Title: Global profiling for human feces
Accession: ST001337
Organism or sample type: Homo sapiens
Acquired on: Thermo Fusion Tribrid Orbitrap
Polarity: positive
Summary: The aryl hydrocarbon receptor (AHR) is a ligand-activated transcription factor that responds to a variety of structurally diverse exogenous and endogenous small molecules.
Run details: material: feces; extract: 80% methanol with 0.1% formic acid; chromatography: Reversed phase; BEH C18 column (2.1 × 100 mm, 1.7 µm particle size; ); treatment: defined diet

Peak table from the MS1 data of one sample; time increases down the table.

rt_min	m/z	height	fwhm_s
8.19	596.3805	1.1e5	14
8.19	345.1697	1.1e5	5
8.19	335.1965	1.0e5	6
8.19	148.8381	6.9e4	14
8.21	445.2585	4.4e5	5
8.21	228.1019	1.7e5	7
8.21	427.2480	8.7e4	5
8.23	472.2837	1.7e5	8
8.23	477.9592	1.4e5	8
8.23	466.6081	1.4e5	7
8.23	324.6338	8.7e4	14
8.25	595.3770	3.1e5	15
8.25	317.6533	1.8e5	15
8.25	313.1069	1.8e5	7
8.25	483.6347	1.2e5	7
8.25	416.1817	7.0e4	6
8.26	303.1954	2.9e5	6
8.26	291.1954	2.8e5	13
8.26	239.1794	2.7e5	6
8.26	237.1485	2.2e5	7
8.26	327.2165	1.9e5	8
8.26	243.1015	1.3e5	5
8.26	229.1223	1.1e5	7
8.26	595.3124	9.7e4	9
8.26	374.1961	8.9e4	5
8.26	257.1900	8.6e4	10
8.26	259.2056	7.3e4	6
8.28	257.0808	1.7e5	5
8.28	337.2121	1.5e5	7
8.28	388.1756	1.2e5	5
8.28	617.3309	8.3e4	16
8.30	340.1754	6.2e5	6
8.30	351.1913	2.8e5	7
8.32	303.1703	3.2e5	8
8.32	486.9591	2.1e5	7
8.32	325.1757	1.6e5	8
8.32	275.1754	1.1e5	9
8.32	481.6180	9.6e4	12
8.34	105.0701	3.6e5	55
8.34	595.3710	2.6e5	10
8.34	492.6347	1.8e5	9
8.34	133.0650	1.7e5	15
8.34	287.1390	1.2e5	6
8.34	315.2319	8.6e4	7
8.34	301.1435	8.1e4	5
8.36	481.2799	6.4e5	7
8.36	375.2531	1.7e5	5
8.36	498.3098	1.6e5	9
8.36	463.2691	1.2e5	8
8.36	366.2276	1.0e5	6
8.36	499.2679	7.0e4	7
8.38	456.3151	7.1e4	16
8.40	360.1840	1.6e5	6
8.40	157.1224	1.1e5	12
8.40	254.1387	8.4e4	9
8.42	501.6347	3.4e5	7
8.42	512.9857	3.0e5	8
8.42	507.3102	3.0e5	8
8.42	495.9592	2.0e5	7
8.42	473.2285	1.2e5	7
8.44	447.2744	1.3e5	5
8.44	505.2183	8.9e4	6
8.44	289.1547	8.3e4	6
8.44	411.2531	8.1e4	5
8.48	594.3371	4.6e5	6
8.48	239.1278	1.9e5	14
8.48	219.1541	1.2e5	15
8.48	308.1492	8.7e4	12
8.50	455.3116	2.5e5	16
8.50	516.3101	2.3e5	9
8.50	510.6344	1.8e5	7
8.50	228.1594	7.6e4	16
8.52	527.6612	2.8e5	9
8.52	221.1536	2.4e5	20
8.52	521.9855	2.2e5	8
8.53	353.1496	8.6e5	6
8.53	188.0707	1.6e5	7
8.55	388.1755	4.8e5	4
8.55	401.2072	1.2e5	9
8.55	328.1180	9.5e4	6
8.57	257.0808	5.7e5	7
8.59	542.3365	3.8e5	7
8.59	530.9856	2.2e5	7
8.59	525.3100	1.7e5	7
8.59	403.1865	1.4e5	8
8.59	467.3007	7.7e4	6
8.61	536.6611	3.1e5	6
8.61	291.1955	2.4e5	10
8.61	430.2260	1.8e5	6
8.61	253.1435	1.6e5	12
8.61	278.1024	8.2e4	7
8.67	191.1431	1.7e5	9
8.67	233.1536	1.7e5	9
8.67	545.6610	1.5e5	7
8.67	173.1325	1.3e5	8
8.67	251.1642	1.2e5	14
8.67	354.2024	1.1e5	6
8.67	295.1518	7.2e4	10
8.69	292.2271	4.6e5	7
8.69	557.0121	3.0e5	7
8.69	331.1904	2.0e5	7
8.69	551.3365	1.7e5	7
8.69	625.3601	1.7e5	10
8.69	446.3267	1.3e5	7
8.69	235.1693	1.0e5	42
8.69	481.2797	8.9e4	8
8.69	430.3317	8.6e4	7
8.69	253.1798	8.4e4	15
8.69	539.9855	8.0e4	7
8.69	611.3444	7.8e4	9
8.73	470.2288	3.2e5	5
8.73	494.2938	1.9e5	5
8.73	417.3324	1.3e5	8
8.73	232.0969	8.2e4	9
8.73	375.1915	8.0e4	7
8.75	273.1598	6.5e5	6
8.75	239.1390	1.5e5	10
8.75	450.2965	8.3e4	14
8.76	237.1598	4.3e5	6
8.76	474.2600	2.8e5	7
8.76	571.6873	1.9e5	7
8.76	560.3364	1.3e5	6
8.76	566.0118	1.2e5	7
8.76	273.1234	1.0e5	7
8.76	554.6609	8.5e4	7
8.76	367.2095	7.7e4	10
8.78	487.2441	1.9e5	6
8.78	413.2072	9.8e4	6
8.78	605.2974	8.9e4	10
8.80	349.2009	3.9e5	6
8.82	327.2166	1.8e5	10
8.82	586.3629	1.1e5	15
8.82	397.2445	1.1e5	9
8.82	591.3180	8.0e4	8
8.84	209.1536	1.4e5	14
8.84	295.1514	1.2e5	6
8.84	255.1492	9.1e4	12
8.86	231.1414	1.1e5	5
8.88	428.3160	1.6e5	8
8.88	351.1913	1.3e5	6
8.88	353.1495	1.2e5	9
8.88	575.0116	8.6e4	7
8.90	269.1172	1.3e6	6
8.90	430.2259	2.1e5	6
8.90	343.1540	1.4e5	5
8.90	304.1543	1.4e5	6
8.90	601.0381	8.8e4	7
8.90	275.1754	7.9e4	7
8.90	186.0914	7.8e4	7
8.92	303.1954	1.0e6	7
8.92	257.1899	5.0e5	7
8.92	285.1849	4.4e5	7
8.92	293.1860	3.5e5	16
8.92	259.1441	3.5e5	9
8.92	237.1485	1.7e5	16
8.92	275.2006	1.6e5	12
8.92	255.1591	1.1e5	16
8.92	283.1177	1.1e5	76
8.92	311.2217	1.0e5	7
8.92	397.2122	8.8e4	11
8.92	163.0409	7.5e4	7
8.92	245.1536	7.1e4	54
8.94	239.1794	1.3e5	10
8.94	452.3120	1.0e5	7
8.94	221.1067	9.4e4	6
8.94	200.5934	8.3e4	6
8.94	357.1908	7.6e4	6
8.96	434.2571	1.7e5	3
8.96	257.1648	1.1e5	7
8.99	487.2076	1.4e5	6
8.99	271.1441	1.3e5	6
8.99	265.1071	1.2e5	89
8.99	260.1281	1.1e5	11
8.99	90.0087	7.3e4	76
8.99	253.1183	7.0e4	6
9.01	472.2445	8.0e5	6
9.01	251.1252	4.8e5	6
9.01	137.0599	4.5e5	8
9.01	253.1434	3.6e5	6
9.01	175.1118	2.8e5	7
9.01	235.1329	1.8e5	7
9.01	123.1170	1.6e5	8
9.01	157.1013	1.1e5	8
9.01	370.1650	1.1e5	5
9.01	267.0993	9.3e4	5
9.01	373.2374	9.2e4	5
9.01	391.2479	7.3e4	6
9.03	147.1170	7.5e5	7
9.03	165.1275	6.0e5	6
9.03	547.3282	4.8e5	6
9.03	193.1224	4.4e5	7
9.03	448.2807	1.6e5	10
9.03	510.7758	1.0e5	7
9.03	233.1173	8.5e4	9
9.05	441.3324	2.9e5	9
9.05	317.1496	8.5e4	14
9.07	317.1747	1.2e5	9
9.07	369.2425	1.1e5	9
9.09	387.2530	2.2e5	8
9.09	430.2259	1.2e5	9
9.09	529.2547	9.5e4	6
9.11	361.2122	4.9e5	5
9.11	593.3337	3.7e5	9
9.11	405.2636	1.4e5	7
9.11	236.1281	1.1e5	6
9.11	448.3423	8.9e4	9
9.11	351.2319	8.6e4	8
9.13	403.2227	9.4e4	7
9.17	481.2798	8.3e5	4
9.17	463.2692	6.0e5	4
9.20	607.3131	4.8e5	8
9.20	303.1703	1.7e5	8
9.20	323.1334	7.8e4	7
9.24	484.2444	1.7e5	6
9.26	278.1751	7.9e5	6
9.26	333.2060	1.1e5	16
9.26	276.1594	9.1e4	6
9.26	363.2275	7.9e4	5
9.26	467.3368	6.9e4	6
9.28	386.3265	8.2e4	8
9.28	467.3005	7.2e4	5
9.32	299.1278	4.1e5	6
9.32	182.1176	2.6e5	8
9.32	281.1173	2.2e5	5
9.32	199.1329	1.8e5	5
9.32	611.3445	1.8e5	7
9.32	153.1275	1.4e5	6
9.32	269.1172	1.3e5	9
9.32	417.2021	1.2e5	8
9.32	318.1336	9.8e4	6
9.32	122.0966	9.4e4	7
9.32	329.1835	7.5e4	5
9.34	319.1904	1.8e5	8
9.35	446.2651	2.3e5	11
9.39	397.2124	3.0e5	6
9.39	315.1591	1.2e5	6
9.39	255.1591	1.0e5	10
9.39	372.3473	9.9e4	7
9.39	371.2066	7.9e4	10
9.39	609.3651	7.8e4	6
9.39	414.3367	7.8e4	8
9.39	627.3395	7.0e4	8
9.41	229.1435	2.2e5	10
9.41	317.1496	1.8e5	13
9.41	353.2476	1.8e5	6
9.41	502.2550	1.7e5	8
9.41	247.1694	1.2e5	12
9.41	389.2687	1.1e5	6
9.41	407.2793	8.3e4	8
9.45	486.2600	1.8e5	5
9.45	373.2738	7.0e4	5
9.47	430.2259	3.5e5	6
9.47	413.2072	9.2e4	10
9.47	484.2446	7.9e4	10
9.47	417.3000	6.9e4	12
9.49	609.3288	5.9e5	7
9.51	303.1704	2.2e5	9
9.51	281.1748	1.1e5	7
9.51	324.1412	7.3e4	6
9.51	613.3603	7.2e4	11
9.53	390.3003	3.7e5	7
9.53	263.1641	1.4e5	6
9.53	325.2163	8.0e4	5
9.55	371.2581	1.8e5	7
9.55	319.2268	1.2e5	16
9.59	381.3113	3.3e5	9
9.59	428.2546	1.1e5	14
9.59	438.2389	1.1e5	5
9.61	317.2112	1.1e5	15
9.61	255.0764	8.1e4	6
9.63	301.1799	1.9e5	7
9.65	315.1955	4.4e5	6
9.65	490.3529	1.4e5	8
9.65	611.3447	1.3e5	7
9.65	278.1752	7.2e4	9
9.67	307.2016	1.0e5	12
9.68	470.2289	2.2e5	5
9.68	399.2280	1.4e5	6
9.68	301.1548	7.5e4	7
9.70	432.2416	2.8e5	6
9.72	609.3288	1.1e6	5
9.72	303.1704	2.4e5	6
9.72	484.2446	1.2e5	6
9.74	317.1496	2.6e5	7
9.74	549.3440	2.1e5	9
9.78	448.2808	6.8e5	13
9.78	393.2748	2.0e5	12
9.78	593.3339	1.1e5	14
9.78	436.2233	9.9e4	6
9.78	470.2629	9.4e4	10
9.80	430.2260	2.1e5	4
9.80	357.2425	1.7e5	6
9.80	414.2310	7.2e4	8
9.82	339.2319	3.1e5	5
9.82	375.2531	1.2e5	8
9.82	321.2214	1.1e5	5
9.84	226.1802	1.9e5	6
9.86	435.3106	1.0e5	7
9.88	591.3181	4.0e5	6
9.88	611.3445	3.2e5	6
9.88	211.0601	2.2e5	4
9.88	267.1228	1.4e5	4
9.88	165.0548	1.0e5	7
9.88	326.1569	9.0e4	10
9.90	551.3595	3.1e5	8
9.90	333.1697	2.1e5	7
9.90	400.2695	1.2e5	4
9.90	249.1121	7.8e4	6
9.91	613.3601	6.0e5	10
9.91	277.0409	3.7e5	6
9.91	401.3373	1.6e5	9
9.91	315.1591	1.3e5	7
9.91	279.0379	1.2e5	6
9.93	306.2428	2.0e5	9
9.93	373.2738	1.7e5	7
9.93	355.2633	1.6e5	7
10.01	260.1282	3.6e5	6
10.01	277.1547	1.7e5	7
10.03	443.2599	3.0e5	10
10.03	471.3064	1.4e5	6
10.05	378.2831	7.1e4	11
10.07	315.1591	2.6e5	5
10.07	609.3287	1.7e5	9
10.07	97.9916	7.7e4	217
10.07	297.1486	7.6e4	5
10.08	259.1441	6.3e5	8
10.08	275.1278	1.3e5	5
10.10	295.2268	2.0e5	13
10.10	281.1747	8.9e4	8
10.10	222.1194	7.1e4	11
10.12	377.2799	3.4e5	10
10.12	277.2163	3.1e5	13
10.12	427.2668	2.7e5	6
10.12	369.2637	8.7e4	7
10.12	215.1642	7.6e4	8
10.14	468.2133	9.3e5	4
10.14	467.2055	2.9e5	4
10.14	445.2949	8.5e4	6
10.14	502.2185	7.0e4	5
10.16	355.2632	3.2e5	6
10.16	373.2738	2.6e5	6
10.16	391.2844	8.8e4	5
10.16	417.3321	7.6e4	9
10.18	432.2416	1.5e5	7
10.18	471.3063	9.1e4	7
10.20	180.1020	1.0e6	9
10.20	326.1568	1.3e5	7
10.22	167.1431	9.5e5	6
10.22	149.1326	5.3e5	7
10.22	185.1537	4.3e5	7
10.22	607.3131	1.4e5	6
10.24	155.5700	1.3e5	6
10.25	412.2152	1.6e5	5
10.27	249.1849	8.7e5	10
10.27	267.1955	2.8e5	10
10.31	275.1754	1.2e5	6
10.33	609.3288	1.2e5	14
10.33	432.2858	8.5e4	7
10.35	607.3130	2.1e5	7
10.35	395.2900	1.0e5	9
10.35	401.3369	9.0e4	8
10.35	596.3529	8.4e4	41
10.39	400.2695	1.7e5	6
10.39	163.1118	1.2e5	25
10.41	279.2319	5.0e5	7
10.41	181.1224	2.8e5	10
10.41	297.2424	2.3e5	7
10.41	223.1273	8.3e4	5
10.41	389.2898	8.3e4	5
10.43	429.2823	2.3e5	7
10.43	213.1485	1.8e5	6
10.43	407.3004	1.6e5	7
10.43	461.2533	1.0e5	5
10.43	355.2268	7.1e4	5
10.45	611.3443	8.2e5	12
10.45	407.2793	1.8e5	6
10.45	325.1490	7.0e4	7
10.47	452.3121	1.4e5	9
10.47	321.2424	9.8e4	8
10.47	553.3207	8.0e4	10
10.47	469.3313	7.5e4	7
10.50	391.2843	9.3e4	8
10.56	613.3604	1.7e5	8
10.56	303.1955	9.7e4	13
10.56	279.1704	9.6e4	7
10.56	357.2788	8.6e4	11
10.56	257.1747	7.2e4	11
10.58	283.1904	7.7e5	6
10.58	318.2275	4.4e5	4
10.58	392.3160	4.3e5	10
10.58	139.0755	2.9e5	7
10.58	247.1693	2.5e5	11
10.58	153.0911	2.0e5	7
10.58	374.3054	8.1e4	8
10.58	361.2373	7.7e4	12
10.62	416.2465	1.1e5	12
10.64	395.2904	7.4e5	15
10.64	379.2955	4.6e5	10
10.64	328.1417	4.2e5	5
10.64	325.2011	1.2e5	14
